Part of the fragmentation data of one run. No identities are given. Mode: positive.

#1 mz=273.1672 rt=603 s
mz	Abund
77.038	10
115.059	10
141.052	9
144.989	7
157.046	10
158.069	9
159.064	25
160.069	20
173.078	22
175.061	57
176.072	7
186.054	12
188.075	8
200.070	8
201.098	9
212.103	7
256.131	9
273.167	100

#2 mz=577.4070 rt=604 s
mz	Abund
123.044	2
210.078	2
211.129	4
237.146	6
265.174	4
335.217	7
336.223	4
363.251	17
364.255	4
381.264	4
407.277	30
408.283	13
409.289	2
435.310	13
519.269	3
575.415	2
575.509	4
577.406	100

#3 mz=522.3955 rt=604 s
mz	Abund
159.067	7
242.153	100
243.156	15
260.164	12
520.269	6
522.397	12

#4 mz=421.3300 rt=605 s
mz	Abund
111.082	6
123.041	6
146.988	10
147.039	5
165.086	5
168.101	6
211.085	10
221.055	7
222.054	10
236.092	8
251.042	5
260.166	9
321.159	5
360.239	7
363.212	5
380.215	5
419.321	7
421.327	100

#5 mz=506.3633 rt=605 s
mz	Abund
197.082	12
198.090	12
210.090	4
211.095	4
226.087	5
226.122	100
227.128	9
240.138	4
262.121	4
470.344	5
478.367	7
488.353	16
489.358	10
504.348	6
506.362	21

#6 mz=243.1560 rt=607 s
mz	Abund
142.159	10
155.048	9
158.086	9
159.068	100
173.083	8
184.168	9
185.086	9
190.132	10
200.163	11
226.176	9

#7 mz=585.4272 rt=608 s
mz	Abund
174.054	10
227.153	10
255.149	99
256.155	27
273.159	12
275.185	9
277.172	9
287.178	9
309.276	9
313.274	25
329.195	9
347.198	45
525.894	26
526.892	16
529.890	11
560.925	8
583.424	18
585.427	100

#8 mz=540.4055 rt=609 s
mz	Abund
258.148	100
259.151	13
260.164	12
276.159	14
286.179	18
288.196	5
497.281	9
498.285	6
538.416	7
540.409	10

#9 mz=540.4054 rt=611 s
mz	Abund
258.148	100
259.152	14
260.162	10
276.160	19
288.196	4
497.280	9
498.281	8
538.416	8
540.407	8

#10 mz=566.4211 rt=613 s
mz	Abund
282.277	5
286.180	100
287.182	18
288.197	9
290.120	5
304.191	16
305.195	6
310.312	6
566.421	12

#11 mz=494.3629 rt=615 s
mz	Abund
109.102	7
175.113	6
183.068	17
184.074	10
232.133	100
233.136	12
242.156	15
251.050	8
258.148	14
260.166	9
268.169	69
269.175	7
307.111	5
363.170	7
419.237	6
420.237	7
437.367	6
441.220	7

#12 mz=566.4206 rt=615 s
mz	Abund
260.163	7
286.179	100
287.183	18
288.194	7
290.122	4
304.190	16
566.419	12

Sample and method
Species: Pseudomonas aeruginosa
Mass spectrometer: impact
Study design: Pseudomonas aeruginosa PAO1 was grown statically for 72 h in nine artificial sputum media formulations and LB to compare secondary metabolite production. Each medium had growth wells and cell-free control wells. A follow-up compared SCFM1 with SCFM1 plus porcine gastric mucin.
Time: 72 h
Medium: Romling artificial sputum medium
Strain: PAO1
Setting: static 24-well plate, 37 C
Porcine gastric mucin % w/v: 0.5
Title: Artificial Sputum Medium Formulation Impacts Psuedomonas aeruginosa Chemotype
